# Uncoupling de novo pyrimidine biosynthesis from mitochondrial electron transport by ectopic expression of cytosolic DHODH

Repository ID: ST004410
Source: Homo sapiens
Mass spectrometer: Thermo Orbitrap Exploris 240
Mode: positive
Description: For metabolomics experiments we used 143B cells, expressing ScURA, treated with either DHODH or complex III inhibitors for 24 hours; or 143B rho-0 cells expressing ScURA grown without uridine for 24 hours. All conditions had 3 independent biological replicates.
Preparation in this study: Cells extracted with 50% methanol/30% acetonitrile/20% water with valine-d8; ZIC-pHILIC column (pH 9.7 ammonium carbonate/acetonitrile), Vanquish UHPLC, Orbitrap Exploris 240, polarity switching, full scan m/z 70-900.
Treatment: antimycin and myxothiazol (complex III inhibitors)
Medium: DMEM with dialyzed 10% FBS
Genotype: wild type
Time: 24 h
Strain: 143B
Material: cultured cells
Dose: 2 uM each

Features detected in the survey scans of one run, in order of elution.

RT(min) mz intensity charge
7.50 130.063 1.2e5 -
7.50 112.087 1.0e5 -
7.50 172.153 9.5e4 -
7.51 346.047 4.1e5 -
7.51 77.023 2.0e5 -
7.51 289.049 1.9e5 -
7.51 659.139 1.8e5 -
7.51 146.981 1.7e5 -
7.51 167.154 1.1e5 -
7.53 147.101 6.9e5 -
7.53 308.101 3.0e5 -
7.54 147.069 1.2e6 -
7.54 146.165 3.3e5 -
7.54 828.362 3.3e5 -
7.54 152.032 2.9e5 -
7.54 352.306 1.9e5 -
7.54 283.122 1.9e5 -
7.54 252.144 1.9e5 -
7.54 638.160 1.6e5 -
7.56 85.052 1.5e5 -
7.56 75.032 1.3e5 -
7.56 74.024 1.2e5 -
7.56 331.092 9.7e4 -
7.57 131.047 8.7e5 -
7.57 171.076 8.4e5 -
7.57 495.134 4.4e5 -
7.57 454.160 3.8e5 -
7.57 226.927 3.6e5 -
7.57 510.080 2.0e5 -
7.57 132.103 1.9e5 -
7.57 85.028 1.8e5 -
7.59 246.181 2.1e5 -
7.59 387.153 2.0e5 -
7.59 328.197 1.6e5 -
7.59 477.162 1.6e5 -
7.59 656.149 1.5e5 -
7.59 227.200 1.1e5 -
7.61 349.065 6.6e5 -
7.61 244.023 3.6e5 -
7.61 351.061 2.8e5 -
7.61 132.103 1.8e5 -
7.61 76.022 9.6e4 -
7.62 828.179 3.9e5 -
7.62 179.091 1.9e5 -
7.64 147.052 6.2e5 -
7.64 286.151 3.3e5 -
7.64 828.088 3.3e5 -
7.64 146.092 2.8e5 -
7.64 298.097 2.5e5 -
7.64 80.049 2.4e5 -
7.64 230.113 2.0e5 -
7.64 542.069 1.8e5 -
7.64 497.130 1.8e5 -
7.64 130.029 1.6e5 -
7.65 147.083 8.2e5 -
7.65 114.091 7.6e5 -
7.65 147.068 7.6e5 -
7.65 225.054 5.5e5 -
7.65 256.175 1.4e5 -
7.65 520.182 1.3e5 -
7.65 73.902 1.0e5 -
7.67 73.791 4.7e5 -
7.67 147.054 3.6e5 -
7.67 350.290 1.3e5 -
7.68 343.190 2.4e5 -
7.68 386.068 2.0e5 -
7.70 86.096 2.2e5 -
7.70 258.145 2.2e5 -
7.70 77.023 2.0e5 -
7.70 304.187 1.5e5 -
7.70 352.125 1.4e5 -
7.71 847.183 3.9e5 -
7.71 340.028 3.8e5 -
7.71 667.125 1.5e5 -
7.71 254.160 1.3e5 -
7.71 252.144 1.0e5 -
7.73 195.123 7.9e5 -
7.73 828.270 3.1e5 -
7.73 87.055 2.3e5 -
7.73 336.275 2.3e5 -
7.73 184.095 1.3e5 -
7.73 131.034 1.0e5 -
7.74 87.044 3.9e5 -
7.74 298.957 2.3e5 -
7.74 487.073 1.9e5 -
7.74 130.159 1.2e5 -
7.76 179.049 5.4e5 -
7.76 759.249 3.6e5 -
7.76 551.124 2.8e5 -
7.76 828.178 2.7e5 -
7.76 441.176 2.3e5 -
7.76 277.199 2.0e5 -
7.76 91.058 8.2e4 -
7.78 233.059 2.8e5 -
7.78 328.197 1.9e5 -
7.78 196.118 1.7e5 -
7.79 263.050 7.3e5 1
7.79 86.060 6.6e5 -
7.79 367.127 2.1e5 -
7.79 183.160 1.7e5 -
